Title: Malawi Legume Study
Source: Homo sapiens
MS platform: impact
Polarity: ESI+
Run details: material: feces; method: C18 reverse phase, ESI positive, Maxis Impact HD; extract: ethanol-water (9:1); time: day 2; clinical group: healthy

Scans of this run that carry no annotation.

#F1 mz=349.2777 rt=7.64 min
91.0608 5
184.2108 7
264.8730 5
289.1428 5
291.1303 9
327.1888 7
335.0662 6
349.2729 100

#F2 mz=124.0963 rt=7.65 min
83.0692 100
84.0518 48

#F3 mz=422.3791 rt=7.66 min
83.0935 6
100.0818 10
119.0904 9
134.9993 9
170.9058 7
191.0621 9
201.1682 9
211.0125 7
215.1843 7
221.0595 9
226.9572 7
255.2012 9
346.0103 6
377.2007 9
420.2092 6
420.3511 22
420.6609 11
422.3755 100

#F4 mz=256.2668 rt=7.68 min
95.0224 8
209.0325 6
213.0827 6
256.2676 100

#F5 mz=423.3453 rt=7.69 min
81.0724 9
90.9851 8
95.0828 12
157.1107 9
163.1505 8
164.9976 7
185.0799 7
191.8366 8
259.2094 8
264.1359 10
265.1374 10
269.2228 9
307.9861 8
339.1712 9
359.1989 11
413.0115 9
421.2388 43
423.3502 100

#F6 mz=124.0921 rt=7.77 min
95.0920 3
115.9693 4
124.0922 100

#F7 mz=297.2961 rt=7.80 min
80.0644 4
80.9554 4
90.9848 5
213.1643 6
232.0930 4
256.2398 9
256.2664 100
257.2679 16
263.7272 5

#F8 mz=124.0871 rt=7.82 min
96.0885 96
108.0805 100
115.9710 72
116.9744 80

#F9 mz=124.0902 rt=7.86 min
83.0684 3
116.9833 6
124.0925 100

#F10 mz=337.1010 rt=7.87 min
80.9560 19
107.9719 46
109.1030 22
135.0510 29
168.1604 35
191.8884 28
221.1118 25
249.0955 22
279.2039 25
290.8893 18
301.2817 17
318.2458 18
319.2917 30
335.2946 100

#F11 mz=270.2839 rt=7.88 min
176.9923 8
184.8926 11
192.1748 7
211.1014 5
270.2843 100

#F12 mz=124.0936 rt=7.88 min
107.0683 4
115.9690 2
124.0926 100

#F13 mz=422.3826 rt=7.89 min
140.0698 3
184.8743 3
191.1788 2
197.9335 2
224.1504 2
226.9560 5
253.0785 3
255.0564 3
267.2706 3
284.8100 3
294.2261 6
311.0551 3
315.3873 3
319.0559 3
363.9731 4
378.9941 2
405.4023 2
422.3783 100

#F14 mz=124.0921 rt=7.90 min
84.0693 3
116.9789 3
124.0919 100

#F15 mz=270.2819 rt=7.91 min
82.9507 5
85.0732 8
110.1097 7
135.9703 6
161.1363 7
197.1314 8
229.2126 5
229.9312 5
232.9791 6
235.2046 5
251.1532 8
270.2804 100

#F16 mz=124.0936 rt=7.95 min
83.0646 7
95.0666 5
101.9552 4
115.9695 4
122.0867 3
124.0930 100

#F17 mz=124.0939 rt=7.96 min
115.9693 1
124.0934 100

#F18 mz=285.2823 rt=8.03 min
81.0792 5
85.1077 21
86.1103 4
89.0693 7
95.0905 6
97.0458 4
99.1189 7
101.0662 7
103.0809 7
124.0953 4
125.1013 7
167.1491 7
187.1715 7
216.9285 6
219.1994 5
261.9051 4
263.8981 5
285.2812 100

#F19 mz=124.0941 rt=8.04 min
83.0664 4
88.9887 5
124.0931 100

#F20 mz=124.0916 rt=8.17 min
84.0549 2
124.0936 100

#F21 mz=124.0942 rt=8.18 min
83.0671 2
107.0654 3
124.0928 100

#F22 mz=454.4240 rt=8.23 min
138.1342 34
166.1218 10
184.1232 23
184.8932 14
198.1841 9
205.0605 9
214.1713 11
270.3203 66
271.3202 10
408.4173 11
409.7848 10
413.2707 20
436.4167 100
437.4210 40
452.1033 10
452.4029 12
452.5237 12
454.4212 51

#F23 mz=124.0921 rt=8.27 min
115.9669 3
124.0933 100

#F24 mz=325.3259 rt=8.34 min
158.9710 9
184.8929 9
185.8992 5
243.8862 7
261.9005 6
266.2884 4
284.2979 100
285.2972 29

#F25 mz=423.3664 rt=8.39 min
80.9547 29
85.0712 21
108.9946 25
133.0937 25
184.8968 44
189.1676 43
191.0183 23
216.9234 23
243.2149 31
268.2101 44
284.8174 25
352.8275 38
364.1291 31
412.2529 24
421.1879 42
421.2278 46
421.4286 29
423.3703 100

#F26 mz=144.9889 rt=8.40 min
99.9586 9
121.9718 100
131.9650 13
144.9866 45

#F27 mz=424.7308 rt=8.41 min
164.9345 4
176.1587 6
177.1608 5
180.0056 7
210.9891 5
214.9045 6
229.2031 5
249.1024 7
252.9758 5
255.2192 7
284.7348 4
294.2279 8
313.0458 4
384.7404 8
405.3702 5
422.2368 8
422.2763 6
422.3765 100

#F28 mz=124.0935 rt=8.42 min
83.0685 1
95.0660 1
107.0791 2
116.9731 2
122.1073 2
124.0931 100

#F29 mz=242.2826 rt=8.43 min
107.9727 100

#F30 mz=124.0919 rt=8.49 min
83.0664 1
115.9701 1
117.8602 1
124.0928 100

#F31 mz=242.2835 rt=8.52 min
82.0716 89
85.1088 100
177.0075 89
219.9823 96

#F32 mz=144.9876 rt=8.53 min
121.9717 100
123.9688 6
131.9666 15
144.9850 22

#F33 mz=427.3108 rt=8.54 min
90.0613 7
139.1214 5
184.1355 9
184.8904 9
226.9515 29
284.7170 7
286.9924 5
288.1620 5
309.9910 5
338.7624 8
400.4299 9
403.7883 11
408.3868 10
409.3872 12
424.3794 8
425.3053 7
425.3361 6
427.3160 100

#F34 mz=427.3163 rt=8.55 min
80.9534 4
90.9844 21
97.1075 3
184.8957 3
190.9017 5
197.0701 3
213.1239 4
226.9533 11
231.1066 3
252.8864 3
284.8307 6
303.8307 3
369.2247 4
373.2024 3
408.3796 4
425.0175 4
425.3208 5
427.3169 100

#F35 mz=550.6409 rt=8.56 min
80.9590 84
90.9850 58
169.1084 39
178.1393 71
182.9872 40
204.9825 35
208.9238 50
252.2126 52
283.2866 100
293.1479 52
293.3002 35
298.3436 63
339.0055 35
380.1689 37
385.7502 35
391.2581 42
403.6982 35
535.5213 55

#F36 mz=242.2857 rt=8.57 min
85.1089 11
137.1396 5
171.0812 7
182.2106 6
186.1108 12
190.1620 6
213.0499 4
230.8694 8
242.2874 100

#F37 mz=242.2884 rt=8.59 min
83.0938 11
106.9572 6
165.1652 6
172.9932 8
173.0170 6
184.8846 9
216.0879 10
242.2884 100

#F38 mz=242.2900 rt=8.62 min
142.0721 6
167.0890 13
184.8930 8
185.8967 4
242.2865 100

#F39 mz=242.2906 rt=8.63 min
85.1082 15
90.9816 5
107.9727 6
120.0867 9
177.1633 14
184.8567 6
184.8958 7
201.0553 6
202.1098 6
224.2372 6
228.8961 5
233.9063 7
234.9204 8
242.2897 100

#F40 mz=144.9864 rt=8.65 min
121.9724 100
122.9784 5
131.9684 15
144.9863 23

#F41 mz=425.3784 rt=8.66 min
81.0774 10
90.9835 18
109.1071 14
121.1075 17
138.9207 11
159.1114 11
161.1384 15
193.1619 20
207.1736 11
217.1984 12
219.1750 17
231.2154 30
259.2462 14
284.8065 10
285.2610 14
422.3797 27
423.3715 58
425.3823 100

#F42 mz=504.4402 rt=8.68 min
117.0933 10
134.0051 8
184.8917 23
191.0258 10
251.2099 14
252.8759 9
253.9391 10
269.8316 9
287.8194 9
314.9871 12
388.8694 12
392.7440 10
465.3254 9
465.3849 12
467.3576 10
502.2425 8
502.7666 8
504.4447 100

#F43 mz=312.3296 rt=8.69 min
96.0994 4
116.9779 5
124.0908 4
139.9892 12
184.9016 9
196.0215 5
212.8800 5
224.9779 4
242.8453 5
282.1196 5
310.3091 5
312.3291 100

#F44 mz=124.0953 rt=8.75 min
83.0625 2
107.0683 1
111.9681 4
124.0927 100

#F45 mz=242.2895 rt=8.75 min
94.0803 8
115.9672 5
183.0157 11
184.8957 7
233.9014 5
242.2869 100

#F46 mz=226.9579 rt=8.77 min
90.9828 100
95.0618 11
115.9710 9
118.0563 7
158.9741 15
160.0031 6
163.9689 13
185.9955 5
191.1900 13
211.1303 10

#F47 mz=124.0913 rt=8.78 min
83.0663 3
124.0932 100

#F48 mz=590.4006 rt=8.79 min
153.1331 11
166.0951 10
184.8893 12
192.1471 8
264.2689 31
282.2839 10
320.1710 9
353.7945 10
524.8382 9
552.3235 8
585.8624 8
587.4915 13
587.5504 100
588.3965 16
588.4933 8
588.5582 66
588.8878 9
590.3984 29

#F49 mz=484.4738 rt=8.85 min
80.9551 10
140.0757 9
148.9378 9
158.9686 10
200.2035 21
238.2563 13
266.2857 27
267.2976 14
284.2971 31
285.3032 10
394.8371 10
415.3137 11
449.4661 11
466.4668 100
467.4693 29
481.4981 17
481.5478 13
484.4796 61

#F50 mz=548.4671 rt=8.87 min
184.8945 18
189.9929 15
200.9053 10
259.0735 10
274.9572 18
285.7342 14
298.3433 59
352.8209 29
368.7873 13
384.7401 13
408.8965 12
408.9963 13
410.7645 17
415.3257 16
422.1004 12
545.3884 14
546.4901 17
548.4746 100

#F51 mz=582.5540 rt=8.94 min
80.9548 34
81.0812 23
139.1168 26
147.0070 23
174.0793 29
184.8944 30
186.8709 24
188.9128 22
243.1190 22
248.8649 25
252.8752 22
266.2904 37
273.0493 24
281.2903 29
284.2976 59
369.7976 30
564.5308 88
582.5490 100

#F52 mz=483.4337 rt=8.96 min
116.1103 3
158.9731 2
184.8903 4
205.1462 2
218.9244 8
228.2394 2
236.9909 4
254.2454 2
255.3055 3
316.8561 3
326.2417 3
410.3846 2
479.7459 3
480.5205 15
481.2579 4
481.5078 6
481.5529 5
483.4320 100

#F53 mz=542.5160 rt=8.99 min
200.9554 12
238.0829 10
252.2748 20
254.2493 21
270.2795 49
272.2599 12
284.2934 11
284.8162 10
294.8741 10
311.2983 10
312.2953 17
336.9353 14
488.4906 14
506.4989 21
524.5068 76
525.5046 44
540.5246 17
542.5219 100

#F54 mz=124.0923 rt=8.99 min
115.9612 1
124.0933 100

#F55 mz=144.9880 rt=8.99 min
121.9719 100
123.9700 5
131.9678 17
144.9893 25

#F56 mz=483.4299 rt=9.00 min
90.9772 5
109.1032 4
183.0488 4
184.8943 6
189.0945 3
226.2229 10
252.8805 3
260.9519 4
300.8078 4
316.8412 3
327.3004 4
352.8128 4
439.4015 7
466.4316 4
480.5158 6
481.4763 10
481.5460 6
483.4335 100

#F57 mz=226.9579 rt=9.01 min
90.9837 100
143.9683 7
158.9702 33
176.9826 9
211.1244 6

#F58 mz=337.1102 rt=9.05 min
81.0780 100
109.1068 79
138.0567 96
202.0459 79

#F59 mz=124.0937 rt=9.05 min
83.0676 3
107.0648 2
115.9693 1
119.9649 1
124.0925 100

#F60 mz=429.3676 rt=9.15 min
90.9835 38
97.1076 12
137.0638 17
137.1053 11
158.9708 22
163.1156 25
165.0960 81
166.0963 24
184.8940 15
191.1083 24
205.1256 21
226.9527 55
289.2216 10
298.9877 12
303.2155 11
359.1454 11
427.3090 29
429.3724 100
